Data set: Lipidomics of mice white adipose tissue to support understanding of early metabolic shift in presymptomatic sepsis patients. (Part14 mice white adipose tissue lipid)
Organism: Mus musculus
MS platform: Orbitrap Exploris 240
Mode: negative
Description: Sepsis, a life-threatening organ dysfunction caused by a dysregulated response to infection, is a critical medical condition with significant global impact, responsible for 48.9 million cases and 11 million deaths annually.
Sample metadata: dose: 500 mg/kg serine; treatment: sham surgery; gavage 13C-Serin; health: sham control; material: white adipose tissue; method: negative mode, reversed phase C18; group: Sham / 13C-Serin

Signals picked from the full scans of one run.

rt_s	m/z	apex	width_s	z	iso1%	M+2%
197	249.978	4.8e5	27	-	-	-
197	493.089	4.5e5	3	-	-	-
197	371.066	3.7e5	5	-	-	-
197	227.492	2.6e5	5	-	-	-
197	257.819	2.4e5	13	-	-	-
197	492.109	2.2e5	14	-	-	-
197	223.840	1.9e5	9	-	-	-
198	447.235	1.3e6	6	1	24	-
198	210.950	7.5e5	14	-	-	-
198	256.955	6.6e5	13	-	-	-
198	493.242	5.0e5	14	-	-	-
198	217.866	4.4e5	12	-	-	-
198	502.138	4.2e5	14	-	-	-
198	446.238	4.1e5	4	-	-	-
198	229.921	3.9e5	12	-	-	-
198	671.485	3.8e5	3	-	-	-
198	440.889	3.7e5	23	-	-	-
198	670.353	3.3e5	5	-	-	-
198	595.100	1.1e6	4	1	50	33
198	456.131	8.5e5	6	-	-	-
198	224.027	6.4e5	5	-	-	-
198	655.068	5.8e5	3	-	-	-
198	225.025	5.7e5	5	-	-	-
198	239.949	4.1e5	12	-	-	-
198	298.047	3.8e5	6	-	-	-
198	672.350	3.7e5	4	-	-	-
198	680.381	3.7e5	4	-	-	-
198	519.104	3.2e5	6	-	-	-
198	225.008	2.6e5	3	-	-	-
198	370.182	2.2e5	4	-	-	-
199	745.117	1.1e6	4	-	-	-
199	219.845	1.0e6	13	-	-	-
199	746.118	8.4e5	4	-	-	-
199	747.117	6.6e5	3	1	53	-
199	458.128	5.6e5	7	1	23	-
199	734.475	4.5e5	3	1	46	-
199	455.135	2.4e5	5	-	-	-
199	657.067	2.3e5	3	-	-	-
199	647.130	1.9e5	4	-	-	-
200	448.100	2.1e5	3	-	-	-
200	542.142	1.9e5	4	-	-	-
200	732.461	1.9e5	3	-	-	-
201	255.822	2.0e5	30	-	-	-
202	821.115	8.6e5	5	1	82	74
202	803.105	4.9e5	5	1	75	63
202	261.892	2.2e5	10	-	-	-
202	523.060	2.0e5	3	1	45	-
202	707.076	7.3e5	3	1	60	77
202	734.098	4.8e5	3	1	63	48
202	816.020	3.1e5	3	1	61	57
203	540.171	8.5e5	4	1	27	54
203	459.313	7.3e5	4	1	27	-
203	805.992	6.1e5	4	1	62	90
203	534.136	4.3e5	4	-	-	-
203	531.275	2.9e5	3	1	34	-
203	795.964	2.3e5	4	1	68	105
203	458.317	2.2e5	3	-	-	-
203	809.989	2.1e5	3	-	-	-
203	574.150	2.0e5	4	1	50	101
203	473.251	1.9e5	5	-	-	-
203	789.068	1.9e5	3	1	76	-
203	575.282	1.9e5	3	-	-	-
204	584.177	2.2e5	4	1	30	55
204	572.372	2.4e5	7	1	40	-
206	621.111	6.5e5	3	1	42	29
206	640.036	4.9e5	3	1	57	49
206	670.028	3.7e5	4	1	48	66
206	630.007	3.2e5	3	-	-	-
207	297.047	5.7e5	5	1	21	-
207	632.004	2.9e5	3	-	-	-
207	650.065	1.9e5	3	-	-	-
208	754.073	9.1e5	6	1	59	-
208	734.018	6.5e5	4	1	70	-
208	645.130	2.6e5	5	1	54	-
208	373.045	2.5e5	8	-	-	-
208	773.973	1.9e5	3	-	-	-
208	1276.183	1.5e6	3	1	103	-
208	770.034	3.2e5	3	1	62	-
208	203.074	3.1e5	5	-	-	-
208	701.104	2.4e5	3	-	-	-
208	824.042	2.3e5	3	1	70	-
208	729.993	2.0e5	4	-	-	-
209	593.122	1.5e6	5	1	59	25
209	203.087	1.1e6	4	-	-	-
209	1224.272	6.5e5	3	1	70	52
209	1117.212	3.8e5	3	1	76	-
209	743.140	3.7e5	5	-	-	-
209	796.009	3.7e5	3	1	79	64
209	769.032	3.5e5	3	-	-	-
209	770.106	3.3e5	4	-	-	-
209	628.359	3.2e5	5	-	-	-
209	701.027	3.1e5	4	-	-	-
209	772.110	3.1e5	4	1	48	-
209	761.001	3.0e5	3	-	-	-
209	1116.212	2.8e5	3	-	-	-
209	201.071	2.7e5	5	-	-	-
209	806.037	2.5e5	4	-	-	-
209	699.106	2.2e5	3	-	-	-
209	696.347	2.1e5	4	-	-	-
209	777.083	1.9e5	4	-	-	-
209	227.492	1.9e5	5	-	-	-
209	700.022	1.9e5	3	-	-	-
209	710.476	7.7e5	4	1	49	-
209	639.128	6.6e5	5	1	60	-
209	641.103	6.3e5	5	1	48	49
209	589.070	5.7e5	5	1	51	-
209	1223.272	4.6e5	3	-	-	-
209	683.134	3.7e5	5	1	48	-
209	1205.261	3.6e5	3	1	79	93
209	449.043	3.4e5	5	1	45	-
209	696.149	3.2e5	3	1	63	46
209	771.110	3.2e5	5	-	-	-
209	744.139	3.1e5	5	-	-	-
209	670.117	3.0e5	5	-	-	-
209	807.038	2.4e5	4	1	59	-
209	690.330	2.2e5	5	-	-	-
210	595.101	6.4e5	4	1	49	63
210	670.424	3.8e5	4	-	-	-
210	539.093	2.2e5	5	-	-	-
211	708.460	3.2e5	4	-	-	-
211	632.430	2.6e5	4	-	-	-
211	600.165	6.4e5	5	1	46	88
211	215.868	6.1e5	14	-	-	-
211	579.070	2.8e5	3	1	49	-
211	704.486	2.6e5	5	-	-	-
211	579.164	2.5e5	5	1	34	53
211	231.917	2.3e5	14	-	-	-
211	582.140	2.1e5	3	-	-	-
212	557.291	1.2e6	5	1	29	10
212	610.194	1.1e6	4	1	40	55
212	484.332	7.1e5	5	-	-	-
212	553.317	5.4e5	4	-	-	-
212	217.866	4.2e5	13	-	-	-
212	620.223	3.3e5	4	1	54	34
212	475.300	3.3e5	3	1	32	34
212	554.162	2.8e5	5	-	-	-
212	609.197	2.5e5	4	-	-	-
212	604.160	2.0e5	5	-	-	-
212	669.120	1.9e5	3	-	-	-
213	560.152	1.3e6	5	1	34	14
213	785.092	1.2e6	4	1	75	49
213	770.016	7.9e5	4	1	64	43
213	731.065	7.1e5	4	1	72	55
213	601.298	6.8e5	5	1	29	-
213	734.097	5.1e5	3	1	71	56
213	570.181	4.2e5	5	-	-	-
213	732.460	5.5e5	4	1	44	-
213	759.987	5.0e5	4	1	64	82
213	205.840	4.2e5	15	-	-	-
213	741.062	4.0e5	5	1	66	48
213	225.897	3.6e5	14	-	-	-
215	489.111	5.6e5	4	1	38	26
215	512.166	1.9e5	14	-	-	-
215	821.115	3.5e5	5	1	76	76
215	710.031	2.8e5	3	1	49	41
215	689.974	2.5e5	3	1	40	81
215	803.104	2.2e5	5	1	76	59
216	700.002	6.0e5	3	1	44	60
216	681.078	5.0e5	3	1	51	35
216	207.837	4.1e5	16	-	-	-
217	830.497	3.6e5	6	1	53	18
217	461.251	2.7e5	6	1	23	-
217	470.146	1.9e5	6	1	32	59
218	734.476	3.7e5	4	1	46	16
219	558.175	1.1e6	4	1	29	100
219	568.204	4.9e5	4	1	25	63
219	487.345	4.9e5	4	1	27	-
219	562.168	3.5e5	5	1	29	13
219	650.064	1.9e5	5	1	43	-
219	602.182	1.9e5	4	1	48	90
219	730.467	4.0e5	5	1	45	-
220	658.445	2.6e5	5	1	45	-
221	707.498	6.3e5	5	1	40	11
221	556.158	6.2e5	3	1	28	83
221	566.186	3.2e5	3	1	34	44
222	299.002	2.3e5	31	-	-	-
222	729.471	1.9e5	4	-	-	-
223	640.036	3.9e5	7	1	42	52
223	621.111	3.3e5	3	1	52	35
223	586.387	4.5e5	10	-	-	-
223	744.047	2.4e5	5	-	-	-
224	734.476	3.9e5	3	-	-	-
224	538.411	3.1e5	4	-	-	-
225	823.062	9.0e5	9	-	-	-
225	868.048	7.5e5	8	1	63	87
225	845.014	4.2e5	8	-	-	-
225	798.528	4.2e5	2	-	-	-
225	806.043	3.6e5	8	-	-	-
225	898.079	2.9e5	6	-	-	-
225	746.167	8.8e5	6	-	-	-
225	846.011	8.8e5	8	1	64	57
225	708.460	6.3e5	5	-	-	-
225	203.074	6.2e5	5	-	-	-
225	709.465	5.7e5	3	-	-	-
225	731.066	5.3e5	3	-	-	-
225	775.066	4.6e5	5	-	-	-
225	299.044	4.5e5	5	-	-	-
225	826.100	3.5e5	8	1	57	-
225	763.157	3.4e5	5	-	-	-
225	797.165	2.6e5	7	-	-	-
